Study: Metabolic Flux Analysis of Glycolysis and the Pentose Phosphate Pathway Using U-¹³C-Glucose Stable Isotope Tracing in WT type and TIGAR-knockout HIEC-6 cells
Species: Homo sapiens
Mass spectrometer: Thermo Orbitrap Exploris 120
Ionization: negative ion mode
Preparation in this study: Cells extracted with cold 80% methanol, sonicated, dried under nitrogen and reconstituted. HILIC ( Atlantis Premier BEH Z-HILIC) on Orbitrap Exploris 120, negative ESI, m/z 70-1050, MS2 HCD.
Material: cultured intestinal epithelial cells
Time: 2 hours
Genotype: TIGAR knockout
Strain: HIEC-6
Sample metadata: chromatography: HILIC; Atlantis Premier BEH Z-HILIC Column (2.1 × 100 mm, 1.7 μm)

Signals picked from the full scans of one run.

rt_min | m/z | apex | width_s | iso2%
2.80 | 238.984 | 3.5e5 | 4 | -
2.80 | 130.051 | 2.9e5 | 4 | -
2.80 | 212.786 | 2.4e5 | 3 | -
2.80 | 216.781 | 3.7e5 | 3 | -
2.80 | 201.038 | 1.9e5 | 5 | -
2.81 | 189.056 | 1.1e6 | 2 | 14
2.81 | 192.066 | 1.0e6 | 2 | -
2.81 | 207.058 | 9.3e5 | 5 | -
2.81 | 178.844 | 4.4e5 | 3 | -
2.81 | 186.046 | 3.1e5 | 3 | -
2.81 | 118.031 | 2.5e5 | 4 | -
2.81 | 184.929 | 2.1e5 | 6 | -
2.81 | 177.012 | 1.9e5 | 7 | -
2.81 | 90.019 | 1.9e5 | 5 | -
2.81 | 187.042 | 1.0e6 | 3 | 12
2.81 | 207.975 | 3.9e5 | 8 | -
2.81 | 174.957 | 3.8e5 | 7 | -
2.81 | 246.978 | 1.9e5 | 4 | -
2.81 | 237.986 | 1.7e5 | 4 | -
2.81 | 176.973 | 1.7e5 | 4 | -
2.82 | 241.994 | 3.8e5 | 4 | -
2.82 | 240.996 | 2.4e5 | 4 | -
2.82 | 204.965 | 1.9e5 | 7 | -
2.82 | 204.048 | 7.8e5 | 5 | -
2.82 | 149.993 | 2.4e5 | 7 | -
2.82 | 249.988 | 2.0e5 | 4 | -
2.82 | 171.027 | 1.6e5 | 9 | -
2.83 | 91.031 | 6.3e5 | 2 | -
2.83 | 174.038 | 3.9e5 | 7 | -
2.83 | 170.833 | 6.5e5 | 1 | -
2.83 | 208.973 | 5.8e5 | 8 | -
2.83 | 85.004 | 2.9e5 | 6 | -
2.84 | 170.833 | 7.6e5 | 5 | -
2.87 | 158.939 | 1.1e6 | 2 | -
2.88 | 103.040 | 2.2e5 | 1 | -
2.88 | 136.892 | 4.2e5 | 2 | -
2.89 | 117.929 | 4.6e5 | 2 | -
2.89 | 124.991 | 2.1e5 | 3 | -
2.89 | 201.025 | 3.7e5 | 2 | -
2.89 | 73.029 | 2.7e5 | 3 | -
2.90 | 179.056 | 2.3e5 | 6 | -
2.90 | 223.050 | 2.2e5 | 5 | -
2.90 | 74.024 | 2.1e5 | 10 | -
2.90 | 285.002 | 2.1e5 | 6 | -
2.91 | 185.076 | 3.8e5 | 5 | -
2.91 | 215.033 | 3.2e5 | 5 | -
2.91 | 221.053 | 6.8e5 | 5 | -
2.91 | 117.929 | 4.6e5 | 2 | -
2.93 | 85.004 | 3.2e5 | 11 | -
2.94 | 136.892 | 4.3e5 | 3 | -
2.95 | 92.928 | 1.9e5 | 5 | -
2.96 | 130.087 | 6.9e5 | 6 | -
2.96 | 170.833 | 6.6e5 | 4 | -
2.97 | 217.003 | 1.1e6 | 11 | -
2.97 | 116.972 | 5.2e5 | 5 | -
2.97 | 211.929 | 3.4e5 | 9 | -
2.97 | 191.984 | 5.5e5 | 20 | -
2.97 | 236.971 | 1.3e6 | 21 | -
2.97 | 201.025 | 4.4e5 | 4 | -
2.98 | 118.970 | 1.7e5 | 9 | -
2.99 | 116.072 | 1.5e6 | 1 | -
2.99 | 170.833 | 6.0e5 | 5 | -
2.99 | 201.025 | 3.9e5 | 5 | -
2.99 | 190.986 | 2.3e5 | 11 | -
3.00 | 136.892 | 4.8e5 | 4 | -
3.00 | 163.840 | 3.0e5 | 7 | -
3.00 | 114.949 | 2.5e5 | 7 | -
3.00 | 142.925 | 2.1e5 | 9 | -
3.00 | 114.934 | 2.4e5 | 3 | -
3.01 | 117.929 | 5.4e5 | 4 | -
3.01 | 136.892 | 3.5e5 | 1 | -
3.02 | 232.013 | 4.9e5 | 5 | 37
3.02 | 114.934 | 2.5e5 | 1 | -
3.02 | 248.937 | 1.9e5 | 5 | -
3.02 | 326.045 | 8.7e5 | 4 | -
3.02 | 208.966 | 5.8e5 | 5 | -
3.02 | 233.010 | 4.3e5 | 5 | -
3.02 | 209.155 | 4.2e5 | 6 | -
3.02 | 100.934 | 4.0e5 | 5 | -
3.02 | 407.147 | 1.8e5 | 3 | -
3.02 | 176.895 | 1.7e5 | 7 | -
3.03 | 244.943 | 1.6e6 | 5 | 71
3.03 | 350.089 | 1.5e6 | 4 | -
3.03 | 117.929 | 5.9e5 | 5 | -
3.03 | 255.133 | 5.3e5 | 4 | -
3.03 | 268.987 | 5.2e5 | 5 | 34
3.03 | 289.070 | 3.5e5 | 4 | -
3.03 | 292.034 | 3.0e5 | 6 | -
3.03 | 328.042 | 2.7e5 | 3 | -
3.03 | 226.976 | 2.1e5 | 5 | -
3.03 | 174.030 | 2.1e5 | 5 | -
3.03 | 432.092 | 2.0e5 | 4 | -
3.03 | 293.175 | 1.6e5 | 5 | -
3.03 | 293.032 | 1.2e6 | 5 | -
3.03 | 139.985 | 4.8e5 | 3 | -
3.03 | 251.021 | 4.7e5 | 5 | -
3.03 | 349.091 | 3.3e5 | 4 | -
3.03 | 114.934 | 2.6e5 | 4 | -
3.03 | 274.061 | 2.6e5 | 4 | -
3.03 | 325.047 | 1.9e5 | 4 | 49
3.04 | 158.939 | 1.6e6 | 13 | -
3.04 | 198.075 | 8.9e5 | 6 | -
3.04 | 159.939 | 4.3e5 | 17 | -
3.04 | 120.032 | 2.2e5 | 69 | -
3.04 | 210.963 | 2.1e5 | 4 | -
3.05 | 160.936 | 7.9e5 | 12 | -
3.05 | 142.925 | 2.0e5 | 7 | -
3.05 | 265.148 | 1.9e5 | 6 | -
3.06 | 160.936 | 7.1e5 | 1 | -
3.06 | 170.997 | 3.8e5 | 1 | -
3.07 | 130.087 | 6.0e5 | 3 | -
3.07 | 160.936 | 6.4e5 | 1 | -
3.08 | 170.997 | 5.6e5 | 2 | -
3.08 | 256.059 | 1.7e5 | 2 | -
3.09 | 160.936 | 5.3e5 | 1 | -
3.10 | 85.004 | 2.9e5 | 9 | -
3.11 | 114.934 | 2.2e5 | 2 | -
3.11 | 135.895 | 3.1e5 | 7 | -
3.12 | 136.892 | 7.9e5 | 5 | -
3.12 | 168.989 | 2.2e5 | 2 | -
3.12 | 187.885 | 1.8e5 | 4 | -
3.13 | 163.840 | 4.1e5 | 5 | -
3.13 | 165.837 | 4.0e5 | 12 | -
3.13 | 189.882 | 1.7e5 | 8 | -
3.13 | 130.087 | 4.6e5 | 2 | -
3.13 | 118.927 | 2.7e5 | 2 | -
3.14 | 89.024 | 1.3e6 | 1 | 4
3.14 | 196.994 | 1.3e6 | 1 | -
3.14 | 117.929 | 1.0e6 | 2 | -
3.14 | 172.958 | 9.9e5 | 1 | -
3.14 | 178.984 | 6.8e5 | 1 | -
3.14 | 314.930 | 6.4e5 | 1 | -
3.14 | 216.854 | 5.6e5 | 2 | -
3.14 | 221.031 | 5.4e5 | 1 | -
3.14 | 272.883 | 5.0e5 | 1 | -
3.14 | 114.934 | 4.8e5 | 2 | -
3.14 | 161.914 | 3.3e5 | 2 | -
3.14 | 92.928 | 2.8e5 | 4 | -
3.14 | 94.925 | 2.1e5 | 3 | -
3.14 | 155.947 | 1.9e5 | 1 | -
3.14 | 129.994 | 1.8e5 | 1 | -
3.14 | 210.931 | 1.7e5 | 8 | -
3.14 | 83.025 | 1.7e5 | 2 | -
3.14 | 199.072 | 2.7e5 | 3 | -
3.14 | 168.989 | 2.1e5 | 5 | -
3.14 | 298.130 | 2.1e5 | 2 | -
3.15 | 211.929 | 4.3e5 | 11 | -
3.15 | 317.977 | 2.3e5 | 12 | -
3.15 | 160.936 | 6.4e5 | 1 | -
3.16 | 170.833 | 4.3e5 | 1 | -
3.16 | 399.980 | 1.7e5 | 11 | -
3.17 | 236.971 | 1.3e6 | 14 | -
3.17 | 160.935 | 6.8e5 | 3 | -
3.17 | 304.979 | 2.1e5 | 8 | -
3.17 | 170.833 | 6.0e5 | 6 | -
3.17 | 142.925 | 1.7e5 | 4 | -
3.18 | 199.072 | 2.9e5 | 1 | -
3.18 | 190.986 | 2.6e5 | 7 | -
3.18 | 201.025 | 5.4e5 | 8 | -
3.18 | 168.836 | 3.6e5 | 7 | -
3.19 | 238.969 | 1.9e5 | 33 | -
3.20 | 158.939 | 1.8e6 | 14 | -
3.20 | 160.936 | 7.2e5 | 1 | -
3.20 | 130.087 | 5.3e5 | 4 | -
3.20 | 290.018 | 1.7e5 | 5 | -
3.20 | 136.892 | 6.3e5 | 4 | -
3.20 | 249.005 | 1.8e5 | 4 | -
3.20 | 266.971 | 3.8e5 | 4 | -
3.21 | 242.927 | 1.1e6 | 4 | 75
3.21 | 291.016 | 5.2e5 | 4 | 9
3.21 | 159.939 | 3.7e5 | 4 | -
3.21 | 346.058 | 2.7e5 | 3 | 20
3.21 | 206.950 | 2.2e5 | 4 | -
3.21 | 191.984 | 6.2e5 | 8 | -
3.21 | 130.087 | 5.3e5 | 2 | -
3.21 | 236.977 | 3.2e5 | 34 | -
3.21 | 322.014 | 2.5e5 | 2 | -
3.21 | 196.059 | 2.3e5 | 4 | -
3.23 | 217.003 | 1.3e6 | 15 | -
3.23 | 170.834 | 5.2e5 | 2 | -
3.24 | 159.939 | 3.4e5 | 9 | -
3.24 | 165.837 | 2.1e5 | 3 | -
3.24 | 116.972 | 3.8e5 | 4 | -
3.24 | 172.830 | 2.9e5 | 7 | -
3.24 | 218.958 | 2.5e5 | 33 | -
3.25 | 136.892 | 5.2e5 | 5 | -
3.25 | 176.895 | 1.9e5 | 3 | -
3.26 | 189.040 | 1.7e5 | 2 | -
3.26 | 305.975 | 1.7e5 | 2 | -
3.26 | 116.072 | 5.4e5 | 4 | -
3.26 | 229.135 | 1.6e5 | 6 | -
3.27 | 308.938 | 1.6e6 | 4 | -
3.27 | 187.092 | 1.4e6 | 2 | -
3.27 | 206.049 | 1.0e6 | 3 | 21
3.27 | 114.934 | 3.4e5 | 11 | -
3.27 | 378.010 | 2.9e5 | 6 | -
3.27 | 307.112 | 2.7e5 | 6 | -
3.27 | 313.934 | 2.6e5 | 4 | -
3.27 | 312.932 | 2.0e5 | 4 | -
3.27 | 332.982 | 1.9e5 | 4 | -
3.27 | 218.991 | 1.8e5 | 1 | -
3.28 | 117.929 | 8.4e5 | 7 | -
3.28 | 119.050 | 7.7e5 | 3 | -
3.28 | 296.007 | 6.2e5 | 4 | -
3.28 | 136.077 | 2.0e5 | 3 | -
3.28 | 399.096 | 1.5e6 | 2 | 8
3.28 | 599.132 | 1.2e6 | 2 | 8
3.28 | 202.049 | 1.2e6 | 5 | -
3.28 | 262.070 | 1.0e6 | 5 | -
3.28 | 417.060 | 8.3e5 | 3 | 38
3.28 | 357.026 | 6.6e5 | 4 | -
3.28 | 195.906 | 5.3e5 | 11 | -
3.28 | 421.078 | 5.2e5 | 3 | 10
3.28 | 621.114 | 4.4e5 | 2 | 13
3.28 | 356.029 | 4.3e5 | 4 | -
3.28 | 620.116 | 2.8e5 | 3 | -
3.28 | 643.096 | 2.6e5 | 3 | -
3.28 | 297.005 | 2.5e5 | 4 | -
3.28 | 298.003 | 2.5e5 | 4 | -
3.28 | 176.895 | 2.5e5 | 4 | -
3.28 | 802.189 | 2.3e5 | 2 | 15
3.28 | 453.037 | 2.1e5 | 3 | -
3.28 | 72.009 | 1.9e5 | 3 | -
3.28 | 439.042 | 1.8e5 | 4 | -
3.28 | 338.056 | 1.8e5 | 4 | -
3.29 | 238.025 | 1.3e6 | 3 | 30
3.29 | 405.104 | 9.6e5 | 3 | -
3.29 | 249.981 | 6.9e5 | 3 | -
3.29 | 478.079 | 4.9e5 | 3 | -
3.29 | 203.087 | 4.6e5 | 4 | -
3.29 | 598.134 | 2.5e5 | 2 | -
3.29 | 586.178 | 2.2e5 | 2 | -
3.29 | 476.016 | 2.0e5 | 3 | 31
3.29 | 657.091 | 1.6e5 | 2 | 43
3.29 | 418.057 | 1.6e5 | 3 | 66
3.29 | 100.934 | 6.4e5 | 3 | -
3.29 | 192.034 | 5.9e5 | 3 | -
3.29 | 93.035 | 5.3e5 | 3 | -
3.29 | 121.030 | 3.5e5 | 3 | -
3.29 | 218.022 | 3.0e5 | 5 | -
3.29 | 238.913 | 2.7e5 | 11 | -
3.29 | 115.921 | 2.7e5 | 3 | -
3.29 | 236.953 | 2.1e5 | 11 | -
3.29 | 441.081 | 1.8e5 | 3 | 40
3.30 | 310.935 | 1.1e6 | 4 | -
3.30 | 500.061 | 3.2e5 | 4 | -
3.30 | 315.930 | 2.4e5 | 4 | -
3.30 | 315.016 | 1.6e5 | 4 | -
3.30 | 102.020 | 4.8e5 | 3 | -
3.30 | 284.052 | 4.0e5 | 6 | -
3.30 | 146.046 | 6.6e5 | 3 | -
3.31 | 313.014 | 3.7e5 | 3 | -
3.31 | 213.088 | 2.6e5 | 3 | -
3.31 | 291.066 | 2.5e5 | 3 | -
3.31 | 165.019 | 2.1e5 | 4 | -
3.32 | 379.008 | 4.1e5 | 6 | 10
3.32 | 377.157 | 1.6e6 | 2 | -
3.32 | 92.034 | 6.3e5 | 2 | -
3.32 | 376.160 | 4.2e5 | 2 | -
3.33 | 382.181 | 9.3e5 | 2 | -
3.33 | 225.066 | 9.1e5 | 3 | -
3.33 | 382.173 | 3.7e5 | 2 | -
3.33 | 78.919 | 1.8e5 | 4 | -
3.33 | 222.065 | 1.6e5 | 3 | -
3.33 | 181.072 | 1.4e6 | 2 | -
3.33 | 287.017 | 7.1e5 | 3 | -
3.33 | 186.089 | 3.8e5 | 3 | -
3.33 | 105.038 | 1.9e5 | 3 | -
3.33 | 303.033 | 1.7e5 | 3 | -
3.34 | 170.833 | 3.2e5 | 2 | -
3.34 | 114.949 | 3.0e5 | 11 | -
3.34 | 85.004 | 3.0e5 | 10 | -
3.34 | 80.917 | 2.0e5 | 4 | -
3.34 | 250.996 | 1.7e5 | 2 | -
3.34 | 304.031 | 1.8e5 | 3 | -
3.34 | 114.934 | 2.7e5 | 2 | -
3.35 | 191.984 | 5.8e5 | 6 | -
3.35 | 201.025 | 5.6e5 | 4 | 15
3.35 | 317.977 | 2.3e5 | 4 | -
3.36 | 141.017 | 1.8e6 | 1 | -
3.37 | 211.929 | 4.2e5 | 4 | -
3.37 | 187.885 | 2.3e5 | 2 | -
3.37 | 170.833 | 1.7e6 | 1 | -
3.37 | 172.830 | 9.3e5 | 1 | 42
3.37 | 144.866 | 3.0e5 | 1 | -
3.37 | 189.882 | 1.9e5 | 1 | -
3.37 | 210.931 | 1.9e5 | 2 | -
3.38 | 172.832 | 2.4e5 | 1 | -
3.38 | 217.048 | 1.8e6 | 1 | 28
3.38 | 216.854 | 1.6e6 | 1 | -
3.38 | 170.829 | 1.5e6 | 1 | -
3.38 | 177.860 | 8.6e5 | 1 | -
3.38 | 153.869 | 8.5e5 | 1 | -
3.38 | 271.093 | 7.1e5 | 1 | -
3.38 | 174.861 | 6.9e5 | 1 | -
3.38 | 138.890 | 6.2e5 | 1 | -
3.38 | 217.854 | 5.1e5 | 1 | -
3.38 | 155.866 | 4.6e5 | 1 | -
3.38 | 234.802 | 4.2e5 | 1 | -
3.38 | 302.052 | 4.1e5 | 1 | -
3.38 | 96.922 | 3.9e5 | 1 | -
3.38 | 132.030 | 3.5e5 | 1 | -
3.38 | 258.110 | 3.4e5 | 1 | -
3.38 | 268.083 | 3.3e5 | 1 | -
3.38 | 150.887 | 2.8e5 | 2 | -
3.38 | 148.864 | 2.8e5 | 1 | -
3.38 | 118.900 | 1.8e5 | 1 | -
3.39 | 99.926 | 1.7e6 | 1 | -
3.39 | 158.939 | 1.6e6 | 2 | -
3.39 | 201.071 | 1.5e6 | 1 | 18
3.39 | 198.954 | 1.1e6 | 1 | -
3.39 | 180.860 | 9.8e5 | 1 | -
3.39 | 128.892 | 9.4e5 | 1 | -
3.39 | 195.044 | 8.4e5 | 2 | -
3.39 | 96.970 | 8.1e5 | 1 | -
3.39 | 146.867 | 7.2e5 | 1 | -
3.39 | 178.859 | 6.9e5 | 1 | -
3.39 | 289.050 | 5.3e5 | 1 | -
3.39 | 144.870 | 5.1e5 | 1 | -
3.39 | 283.030 | 4.9e5 | 1 | -
3.39 | 179.860 | 4.5e5 | 1 | -
3.39 | 238.913 | 3.9e5 | 1 | -
3.39 | 182.862 | 3.7e5 | 1 | -
3.39 | 258.921 | 3.7e5 | 1 | -
3.39 | 197.958 | 3.5e5 | 1 | -
3.39 | 176.859 | 3.3e5 | 1 | -
3.39 | 182.857 | 2.7e5 | 1 | -
3.39 | 197.973 | 2.3e5 | 6 | -
3.39 | 481.977 | 2.2e5 | 1 | -
3.39 | 166.984 | 1.9e5 | 1 | -
3.39 | 179.857 | 1.9e5 | 1 | -
3.39 | 178.856 | 1.9e5 | 1 | -
3.39 | 265.019 | 1.9e5 | 1 | -
3.39 | 87.973 | 2.9e5 | 9 | -
3.39 | 946.009 | 2.2e5 | 1 | -
3.39 | 160.842 | 1.1e6 | 2 | -
3.39 | 128.035 | 7.5e5 | 2 | -
3.39 | 100.926 | 4.5e5 | 3 | -
3.39 | 695.998 | 1.8e5 | 3 | -
3.40 | 694.667 | 2.4e5 | 3 | -
3.41 | 220.050 | 1.9e5 | 5 | -
3.41 | 874.007 | 1.7e5 | 2 | -
3.42 | 132.868 | 3.4e5 | 2 | -
3.42 | 129.039 | 8.7e5 | 1 | -
3.42 | 132.900 | 7.9e5 | 1 | -
3.44 | 162.839 | 1.1e6 | 2 | -
3.44 | 136.863 | 1.9e5 | 2 | -
3.45 | 160.842 | 1.1e6 | 1 | -
3.45 | 140.976 | 4.4e5 | 10 | -
3.45 | 162.839 | 1.2e6 | 1 | -
3.45 | 490.490 | 1.7e5 | 2 | -
3.46 | 100.926 | 5.4e5 | 6 | -
3.46 | 258.110 | 2.5e5 | 3 | -
3.46 | 183.066 | 2.1e5 | 7 | -
3.46 | 94.925 | 1.0e6 | 4 | -
3.47 | 132.900 | 1.4e6 | 3 | -
3.47 | 137.892 | 9.8e5 | 3 | -
3.47 | 132.868 | 7.4e5 | 4 | -
3.47 | 97.931 | 2.6e5 | 8 | -
3.47 | 136.863 | 2.0e5 | 4 | -
3.47 | 101.924 | 1.7e5 | 5 | -
3.47 | 142.973 | 3.9e5 | 11 | -
3.47 | 695.332 | 2.8e5 | 1 | -
3.48 | 160.842 | 1.4e6 | 1 | -
3.48 | 192.034 | 4.6e5 | 6 | -
3.48 | 193.979 | 2.7e5 | 9 | -
3.48 | 839.338 | 2.1e5 | 5 | -
3.48 | 354.986 | 1.8e5 | 4 | -
3.48 | 696.663 | 1.6e5 | 5 | -
3.48 | 836.674 | 2.2e5 | 9 | -
3.48 | 836.508 | 2.2e5 | 1 | -
3.48 | 693.336 | 1.9e5 | 5 | -
3.48 | 838.672 | 2.6e5 | 1 | -
3.48 | 117.019 | 2.5e5 | 6 | -
3.49 | 132.868 | 8.2e5 | 4 | -
3.49 | 163.836 | 3.1e5 | 4 | -
3.49 | 227.961 | 2.3e5 | 2 | -
3.49 | 837.008 | 3.0e5 | 2 | -
3.49 | 123.949 | 1.9e5 | 2 | -
3.49 | 84.045 | 1.8e5 | 6 | -
3.50 | 195.976 | 3.9e5 | 10 | -
3.50 | 165.833 | 3.9e5 | 2 | -
3.50 | 74.025 | 2.6e5 | 3 | -
3.50 | 137.892 | 1.6e6 | 2 | -
3.50 | 217.083 | 3.3e5 | 2 | -
3.50 | 837.340 | 2.2e5 | 3 | -
3.50 | 174.947 | 2.0e5 | 4 | -
3.50 | 89.970 | 1.9e5 | 9 | -
3.50 | 129.870 | 1.9e5 | 7 | -
3.50 | 84.951 | 1.8e5 | 9 | -
3.51 | 220.093 | 1.8e6 | 2 | -
3.51 | 195.811 | 1.6e6 | 5 | -
3.51 | 199.805 | 1.3e6 | 5 | -
3.51 | 202.082 | 2.1e5 | 2 | -
3.51 | 154.947 | 2.0e5 | 4 | -
3.51 | 148.864 | 1.9e5 | 8 | -
3.51 | 82.954 | 5.3e5 | 8 | -
3.52 | 838.005 | 4.1e5 | 2 | -
3.52 | 944.011 | 2.2e5 | 2 | -
3.52 | 130.889 | 1.3e6 | 6 | 34
